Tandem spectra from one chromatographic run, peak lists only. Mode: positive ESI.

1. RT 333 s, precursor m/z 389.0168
75.101 / 183
85.053 / 33
88.022 / 362
95.086 / 41
98.976 / 252
116.053 / 999
116.986 / 90
134.997 / 63
172.115 / 930
195.088 / 264
205.001 / 43
225.135 / 80
229.929 / 61
242.162 / 57
247.940 / 220
263.923 / 51
265.951 / 95
271.940 / 151
287.972 / 104
289.951 / 748
295.962 / 39
305.983 / 343
307.961 / 200
312.988 / 45
323.991 / 44

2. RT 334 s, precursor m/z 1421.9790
95.011 / 65
185.951 / 76
212.916 / 75
243.942 / 70
245.937 / 341
246.922 / 99
247.933 / 999
248.920 / 51
250.912 / 274
321.930 / 145
396.909 / 39
697.143 / 47
988.067 / 60

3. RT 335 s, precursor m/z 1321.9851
91.920 / 72
91.925 / 83
95.011 / 89
102.976 / 36
185.950 / 57
230.927 / 44
245.936 / 323
246.923 / 48
247.932 / 999
247.956 / 63
248.918 / 65
250.912 / 238
259.956 / 43
268.924 / 78
321.930 / 141
511.564 / 39
764.883 / 43
877.960 / 49
909.792 / 43
1321.973 / 123

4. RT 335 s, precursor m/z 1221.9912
80.970 / 35
91.923 / 209
95.011 / 67
117.001 / 38
185.950 / 114
212.940 / 46
216.170 / 39
243.941 / 55
245.938 / 290
246.921 / 134
247.933 / 999
248.916 / 80
249.928 / 46
250.912 / 226
259.930 / 51
264.169 / 53
268.922 / 79
269.231 / 42
299.927 / 93
319.933 / 38
321.929 / 215
342.918 / 55
402.777 / 47
542.990 / 58
730.553 / 49
1221.987 / 431

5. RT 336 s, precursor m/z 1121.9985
85.925 / 52
95.011 / 118
112.072 / 51
154.015 / 55
175.988 / 108
185.950 / 118
245.936 / 202
246.921 / 84
247.933 / 750
248.917 / 110
250.912 / 202
259.931 / 78
268.922 / 93
320.912 / 55
321.929 / 223
341.935 / 72
516.951 / 57
596.813 / 62
642.450 / 63
889.980 / 80
989.973 / 79
1108.250 / 84
1121.999 / 999

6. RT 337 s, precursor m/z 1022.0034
91.923 / 66
94.090 / 57
95.011 / 74
152.072 / 62
246.921 / 84
247.932 / 348
248.915 / 83
250.912 / 119
321.928 / 136
342.923 / 65
442.913 / 82
524.261 / 74
777.954 / 74
889.972 / 85
1022.006 / 999

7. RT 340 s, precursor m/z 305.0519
88.022 / 95
115.007 / 52
133.017 / 230
135.013 / 725
151.028 / 99
153.023 / 999
170.991 / 46
171.034 / 105
228.999 / 75
247.010 / 625
265.021 / 105

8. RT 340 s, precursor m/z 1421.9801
91.925 / 26
95.011 / 59
101.992 / 25
105.130 / 20
106.968 / 23
113.001 / 20
185.949 / 63
232.923 / 26
243.942 / 56
245.937 / 306
246.922 / 100
247.933 / 999
248.917 / 95
249.929 / 20
250.912 / 204
259.931 / 25
266.928 / 38
268.923 / 44
283.911 / 43
299.927 / 47
319.934 / 24
321.929 / 81
416.935 / 20
441.933 / 23
471.267 / 22
517.124 / 27
694.276 / 23
1103.927 / 26
1196.718 / 27
1393.435 / 26

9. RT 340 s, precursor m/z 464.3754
75.100 / 58
88.022 / 28
91.920 / 64
91.926 / 68
116.053 / 36
149.023 / 999
153.023 / 60
167.034 / 179
172.115 / 65
196.090 / 24
234.960 / 163
235.963 / 78
247.009 / 28
250.991 / 34
251.994 / 31
252.971 / 106
253.975 / 42
292.007 / 39
328.948 / 36
346.959 / 52
347.960 / 50
352.822 / 22

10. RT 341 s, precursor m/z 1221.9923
84.894 / 20
95.011 / 83
101.993 / 20
164.187 / 22
185.948 / 91
212.917 / 31
229.957 / 32
232.922 / 33
233.979 / 21
238.958 / 24
245.937 / 202
246.921 / 102
247.933 / 999
248.917 / 98
249.928 / 54
250.912 / 191
256.967 / 32
259.932 / 47
268.922 / 57
283.909 / 26
291.940 / 25
299.929 / 42
319.934 / 65
321.929 / 216
342.918 / 25
419.930 / 22
441.928 / 31
542.903 / 22
553.946 / 32
828.892 / 21
877.960 / 31
989.967 / 40
1221.991 / 406

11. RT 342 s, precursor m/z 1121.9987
85.944 / 19
91.922 / 34
95.011 / 92
155.981 / 24
175.989 / 61
182.971 / 25
185.950 / 85
232.922 / 39
234.965 / 25
245.937 / 193
246.922 / 109
247.933 / 829
248.919 / 84
249.930 / 37
250.912 / 212
256.967 / 37
259.933 / 48
265.945 / 31
268.923 / 41
299.930 / 57
319.936 / 90
320.918 / 29
321.930 / 259
342.921 / 42
433.946 / 38
442.915 / 30
553.943 / 27
665.960 / 38
668.765 / 27
760.504 / 25
765.957 / 30
777.966 / 44
877.960 / 48
889.982 / 41
989.980 / 63
1121.997 / 999

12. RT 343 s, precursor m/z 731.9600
195.088 / 41
263.901 / 73
264.908 / 28
281.912 / 331
304.903 / 50
322.915 / 590
360.838 / 293
377.842 / 24
378.850 / 64
394.845 / 121
419.852 / 740
436.856 / 82
437.863 / 152
453.857 / 181
477.859 / 45
478.866 / 999
496.876 / 140
537.879 / 459
555.890 / 597
573.901 / 37

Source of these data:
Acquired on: Q-Exactive
Sample: run type: pooled QC
Title: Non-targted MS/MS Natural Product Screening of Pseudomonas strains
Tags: Natural Product Discovery, Pseudomonas, MS/MS
Repository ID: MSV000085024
